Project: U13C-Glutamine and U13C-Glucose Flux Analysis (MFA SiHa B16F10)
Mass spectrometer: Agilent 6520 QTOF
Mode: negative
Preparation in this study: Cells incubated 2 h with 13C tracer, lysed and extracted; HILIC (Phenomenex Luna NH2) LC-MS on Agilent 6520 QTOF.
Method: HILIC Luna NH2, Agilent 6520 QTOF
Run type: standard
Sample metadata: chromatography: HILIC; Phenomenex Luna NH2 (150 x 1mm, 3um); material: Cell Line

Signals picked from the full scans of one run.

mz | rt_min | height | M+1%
585.342 | 2.24 | 3.1e3 | -
677.550 | 2.34 | 2.8e3 | -
966.003 | 2.54 | 2.7e5 | -
968.007 | 2.54 | 9.6e3 | -
1001.921 | 2.54 | 6.8e3 | -
866.006 | 2.54 | 3.9e3 | -
958.974 | 2.54 | 3.7e3 | -
855.980 | 2.54 | 3.1e3 | -
705.993 | 2.62 | 5.6e3 | -
955.973 | 2.64 | 5.6e4 | 22
967.005 | 2.64 | 5.4e4 | -
805.987 | 2.64 | 2.9e4 | 18
996.012 | 2.64 | 2.8e4 | -
119.036 | 2.64 | 2.6e4 | 7
999.922 | 2.64 | 7.4e3 | 21
982.992 | 2.64 | 5.2e3 | -
727.994 | 2.64 | 4.8e3 | 15
691.976 | 2.64 | 2.5e3 | -
91.023 | 2.67 | 4.1e3 | 11
313.078 | 2.69 | 2.2e4 | 28
239.060 | 2.69 | 2.2e4 | 24
165.041 | 2.69 | 1.6e4 | 17
223.029 | 2.69 | 1.5e4 | -
297.047 | 2.69 | 4.5e3 | 29
224.029 | 2.69 | 3.5e3 | -
149.009 | 2.70 | 3.7e3 | 18
225.025 | 2.70 | 2.5e3 | 17
687.580 | 2.74 | 1.6e4 | 52
637.590 | 2.74 | 3.1e3 | 40
112.986 | 2.75 | 2.4e4 | -
316.948 | 2.75 | 1.3e4 | -
452.923 | 2.75 | 1.2e4 | 8
384.935 | 2.75 | 9.8e3 | 8
588.897 | 2.75 | 7.3e3 | 10
180.974 | 2.75 | 5.8e3 | -
656.886 | 2.75 | 2.6e3 | -
248.961 | 2.77 | 1.4e4 | 5
313.218 | 2.82 | 5.3e3 | 24
381.207 | 2.82 | 3.1e3 | -
894.947 | 2.82 | 3.0e3 | -
301.218 | 2.84 | 3.1e3 | 26
299.202 | 2.87 | 5.4e3 | -
377.273 | 2.87 | 5.3e3 | 26
367.191 | 2.89 | 3.5e3 | -
368.188 | 2.94 | 3.3e3 | -
174.956 | 2.95 | 6.3e3 | -
454.272 | 3.02 | 3.5e3 | -
497.314 | 3.04 | 1.3e4 | 33
472.301 | 3.05 | 4.0e3 | -
480.288 | 3.07 | 4.5e3 | 41
257.078 | 3.07 | 2.9e3 | -
483.299 | 3.09 | 3.2e3 | 41
523.329 | 3.12 | 2.9e3 | -
271.086 | 3.27 | 5.6e3 | 19
207.070 | 3.37 | 3.4e3 | -
323.221 | 3.49 | 9.0e3 | 19
255.234 | 3.50 | 3.6e4 | 19
467.308 | 3.50 | 1.2e4 | 29
257.073 | 3.50 | 4.2e3 | -
468.307 | 3.52 | 3.7e3 | -
227.203 | 3.52 | 3.4e3 | -
351.226 | 3.54 | 8.9e3 | -
402.270 | 3.54 | 2.9e3 | -
429.201 | 3.55 | 8.3e3 | 32
481.320 | 3.55 | 6.3e3 | -
269.247 | 3.57 | 2.9e3 | -
351.250 | 3.80 | 8.8e3 | 20
494.349 | 3.80 | 3.2e3 | -
495.337 | 3.84 | 2.2e4 | -
283.265 | 3.85 | 5.9e4 | 21
457.231 | 3.85 | 1.7e4 | 31
379.253 | 3.85 | 1.4e4 | 30
509.351 | 3.87 | 6.5e3 | -
957.973 | 3.89 | 9.4e3 | -
496.338 | 3.89 | 7.2e3 | -
430.298 | 3.89 | 4.0e3 | 37
430.303 | 3.92 | 3.7e3 | -
253.022 | 4.37 | 2.6e3 | -
390.965 | 4.47 | 2.8e3 | -
968.009 | 4.55 | 6.1e3 | 18
806.992 | 4.57 | 2.6e3 | -
982.995 | 4.64 | 3.6e3 | -
390.969 | 4.64 | 3.2e3 | -
294.889 | 4.77 | 3.3e3 | -
377.270 | 4.79 | 3.0e3 | 34
805.988 | 4.87 | 1.3e4 | -
407.281 | 4.87 | 4.7e3 | 30
207.070 | 5.02 | 2.9e3 | -
968.003 | 5.20 | 5.2e3 | -
239.914 | 5.25 | 3.0e3 | -
968.011 | 5.34 | 4.5e3 | -
321.869 | 5.40 | 3.0e3 | -
371.869 | 5.64 | 4.1e3 | -
233.925 | 5.65 | 2.7e3 | -
353.858 | 5.69 | 2.9e3 | -
266.154 | 5.77 | 2.7e3 | -
274.881 | 5.85 | 4.0e3 | -
330.999 | 5.85 | 3.5e3 | -
955.976 | 5.94 | 2.7e4 | -
1001.923 | 5.94 | 4.5e3 | -
1040.042 | 5.94 | 2.6e3 | 33
457.232 | 6.00 | 3.8e3 | 28
255.233 | 6.09 | 3.8e3 | -
353.859 | 6.14 | 2.9e3 | -
379.255 | 6.29 | 2.7e3 | -
412.826 | 6.30 | 4.3e3 | -
430.836 | 6.30 | 4.0e3 | -
311.902 | 6.49 | 2.8e3 | -
253.021 | 6.64 | 3.4e3 | 15
353.858 | 6.77 | 2.8e3 | -
457.236 | 6.82 | 2.8e3 | -
293.178 | 6.89 | 5.1e3 | -
968.009 | 6.94 | 6.5e3 | 12
982.989 | 7.20 | 2.6e3 | 29
242.176 | 7.42 | 5.7e3 | 21
253.020 | 7.45 | 3.0e3 | -
266.152 | 7.67 | 3.8e3 | -
293.180 | 7.72 | 2.7e3 | -
193.054 | 8.04 | 5.2e3 | -
253.021 | 8.17 | 3.5e3 | -
495.333 | 8.22 | 4.4e3 | -
377.273 | 8.27 | 3.2e3 | -
257.072 | 8.29 | 7.1e3 | -
330.999 | 8.37 | 4.2e3 | -
457.232 | 8.37 | 3.4e3 | -
487.289 | 8.37 | 3.0e3 | -
311.902 | 8.44 | 3.7e3 | -
495.331 | 8.60 | 3.8e3 | -
430.837 | 8.62 | 4.6e3 | -
866.011 | 8.64 | 2.8e3 | -
267.148 | 8.65 | 2.8e3 | -
454.270 | 8.65 | 2.7e3 | -
371.869 | 8.69 | 4.8e3 | -
498.314 | 8.72 | 3.1e3 | -
430.834 | 8.75 | 5.0e3 | -
483.296 | 9.14 | 3.2e3 | -
207.070 | 9.15 | 3.1e3 | -
513.306 | 9.17 | 3.3e3 | -
193.054 | 9.25 | 5.3e3 | -
571.245 | 9.34 | 2.7e3 | -
495.327 | 9.44 | 3.4e3 | -
487.289 | 9.47 | 2.6e3 | -
325.182 | 9.59 | 3.2e3 | -
193.909 | 9.65 | 5.9e3 | -
145.942 | 9.65 | 4.6e3 | -
894.948 | 9.74 | 3.2e3 | -
101.952 | 9.74 | 2.7e3 | -
175.043 | 9.75 | 1.8e4 | -
149.919 | 9.75 | 3.5e3 | -
239.914 | 9.77 | 5.1e3 | -
524.223 | 9.77 | 2.6e3 | -
247.041 | 9.84 | 2.8e3 | -
407.281 | 9.85 | 5.9e3 | -
267.149 | 9.87 | 3.2e3 | -
497.313 | 9.90 | 9.0e3 | -
265.149 | 10.02 | 4.9e4 | -
267.148 | 10.10 | 3.7e3 | -
266.152 | 10.22 | 7.4e3 | -
313.989 | 10.24 | 3.0e3 | -
130.990 | 10.30 | 3.9e3 | -
330.999 | 10.40 | 6.0e3 | -
130.990 | 10.40 | 3.8e3 | -
180.990 | 10.42 | 3.2e3 | -
325.183 | 10.45 | 3.2e3 | -
293.180 | 10.49 | 5.1e3 | -
492.801 | 10.50 | 2.7e3 | -
381.835 | 10.57 | 3.0e3 | -
372.951 | 10.64 | 3.1e3 | -
483.296 | 10.67 | 2.8e3 | -
513.309 | 10.70 | 3.0e3 | -
253.021 | 10.74 | 5.7e3 | -
391.967 | 10.74 | 2.7e3 | -
271.886 | 10.77 | 3.3e3 | -
450.932 | 10.84 | 3.3e3 | -
623.205 | 10.94 | 2.7e3 | -
312.987 | 10.97 | 1.1e4 | -
345.015 | 10.97 | 5.6e3 | -
372.949 | 10.97 | 3.2e3 | -
571.247 | 11.00 | 2.6e3 | -
545.227 | 11.12 | 5.1e3 | -
325.182 | 11.14 | 3.1e3 | -
313.989 | 11.24 | 2.7e3 | -
330.998 | 11.27 | 5.9e3 | -
571.242 | 11.27 | 2.9e3 | -
390.966 | 11.30 | 7.9e3 | -
353.858 | 11.35 | 9.2e3 | -
431.835 | 11.39 | 5.1e3 | -
412.826 | 11.44 | 1.5e4 | -
490.803 | 11.54 | 1.1e4 | -
492.801 | 11.54 | 4.0e3 | -
432.834 | 11.55 | 4.6e3 | -
321.869 | 11.57 | 9.3e3 | -
276.880 | 11.57 | 2.5e3 | -
256.961 | 11.59 | 4.1e3 | -
363.825 | 11.59 | 4.1e3 | -
404.982 | 11.59 | 3.6e3 | -
430.836 | 11.60 | 1.5e4 | -
274.881 | 11.60 | 1.3e4 | -
275.881 | 11.60 | 2.9e3 | -
294.890 | 11.62 | 1.7e4 | -
